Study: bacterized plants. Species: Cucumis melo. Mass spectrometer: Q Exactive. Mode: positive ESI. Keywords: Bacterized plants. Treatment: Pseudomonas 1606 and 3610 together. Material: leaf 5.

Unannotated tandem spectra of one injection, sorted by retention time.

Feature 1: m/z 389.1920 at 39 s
(121.0285,759)  (165.0549,236)  (182.0813,999)

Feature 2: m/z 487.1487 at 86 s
(98.9753,64)  (158.9961,31)  (219.0178,124)  (237.0284,122)  (261.0799,123)  (279.0903,323)  (285.1013,34)  (297.1005,240)  (303.0900,134)  (315.1121,45)  (321.1007,209)  (339.1118,51)  (441.1433,999)  (487.1461,55)

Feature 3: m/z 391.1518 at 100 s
(132.0440,5)  (149.0233,41)  (162.0629,8)  (179.0553,8)  (204.0636,73)  (206.0425,109)  (220.0578,8)  (221.0659,48)  (229.1053,45)  (244.1086,70)  (319.1366,154)  (331.1265,23)  (346.0616,6)  (359.1224,17)  (373.0713,24)  (373.1387,42)  (391.1532,999)

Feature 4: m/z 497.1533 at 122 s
(120.0438,31)  (154.0863,39)  (175.0643,84)  (193.0747,40)  (217.0746,100)  (219.0176,190)  (237.0284,197)  (259.0856,86)  (299.1028,176)  (317.1140,470)  (319.1066,497)  (337.1175,469)  (451.1488,999)

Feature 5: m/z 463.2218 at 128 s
(120.0444,31)  (215.1259,82)  (243.1204,31)  (331.1733,31)  (377.1783,126)  (419.1893,527)  (463.2207,999)

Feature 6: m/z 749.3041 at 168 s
(82.9900,35)  (116.0734,37)  (118.1177,37)  (179.0553,87)  (180.0641,61)  (187.0676,41)  (200.0704,45)  (331.1040,199)  (349.1178,56)  (364.1357,46)  (375.0931,99)  (390.1176,44)  (391.1269,71)  (395.0933,56)  (469.1563,73)  (484.1860,191)  (500.1811,79)  (502.1946,659)  (516.2114,71)  (528.1753,999)  (534.2217,387)  (560.1190,77)  (560.1993,791)  (592.2255,389)  (685.2464,204)  (717.2743,362)  (749.2957,370)

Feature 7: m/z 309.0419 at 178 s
(98.9843,999)  (147.0441,92)  (157.0264,138)  (174.9925,117)  (233.0347,36)

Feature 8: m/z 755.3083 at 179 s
(108.0810,43)  (136.0757,35)  (138.0915,42)  (166.0868,62)  (242.1026,42)  (315.0979,112)  (337.1182,57)  (339.1356,55)  (340.1377,127)  (341.1135,52)  (347.1250,61)  (355.1277,156)  (356.1335,111)  (367.1297,285)  (368.0957,61)  (368.1384,184)  (369.1090,402)  (371.1238,34)  (381.1078,227)  (387.1203,46)  (400.1283,49)  (401.1353,180)  (488.1815,159)  (489.1911,55)  (493.2187,34)  (497.9970,32)  (506.1925,146)  (520.2096,351)  (521.2109,999)  (534.1889,372)  (538.2246,38)  (539.2233,43)  (552.2322,139)  (553.2362,557)  (566.2153,743)  (598.2420,518)

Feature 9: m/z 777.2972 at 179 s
(199.0146,51)  (247.2993,48)  (298.0687,98)  (313.1142,53)  (314.0308,48)  (314.0644,102)  (329.0851,210)  (391.0926,89)  (419.0515,61)  (423.1156,62)  (425.2600,53)  (434.7217,51)  (470.0779,57)  (512.1800,736)  (520.2661,51)  (556.1734,356)  (588.1964,999)  (647.9901,46)  (743.1285,55)  (777.3004,470)

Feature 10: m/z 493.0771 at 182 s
(85.0286,19)  (120.9664,12)  (139.0158,16)  (160.9976,63)  (179.0081,145)  (185.0422,13)  (196.9741,162)  (243.0840,102)  (255.0160,373)  (261.0944,96)  (272.9821,197)  (341.0612,53)  (417.0689,313)  (493.0770,999)

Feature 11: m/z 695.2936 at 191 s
(113.0238,44)  (116.9406,39)  (122.0965,391)  (136.0753,68)  (150.0906,50)  (164.0707,50)  (166.0867,46)  (177.0568,55)  (218.0813,93)  (219.0856,98)  (233.8766,49)  (249.1836,69)  (250.1078,201)  (250.1885,68)  (251.1108,213)  (273.1236,79)  (287.0997,72)  (288.1053,64)  (301.1171,70)  (305.1124,183)  (317.1133,77)  (327.1326,60)  (339.1352,71)  (340.1360,74)  (363.1367,53)  (399.1547,303)  (409.7216,54)  (424.8855,56)  (478.2014,166)  (488.1831,75)  (493.2185,56)  (506.1902,999)  (510.2246,67)  (520.2072,466)  (538.2193,411)  (595.2198,61)

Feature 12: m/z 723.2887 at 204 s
(136.0757,142)  (154.0503,45)  (204.0661,193)  (241.0969,45)  (259.1076,88)  (269.0929,35)  (280.1172,44)  (287.1026,400)  (301.1161,62)  (305.1133,346)  (306.0966,110)  (325.1176,86)  (327.1336,125)  (355.1299,109)  (357.1442,34)  (369.1458,46)  (381.1096,120)  (387.1556,159)  (508.1716,43)  (534.1889,248)  (566.2140,999)  (723.2884,34)
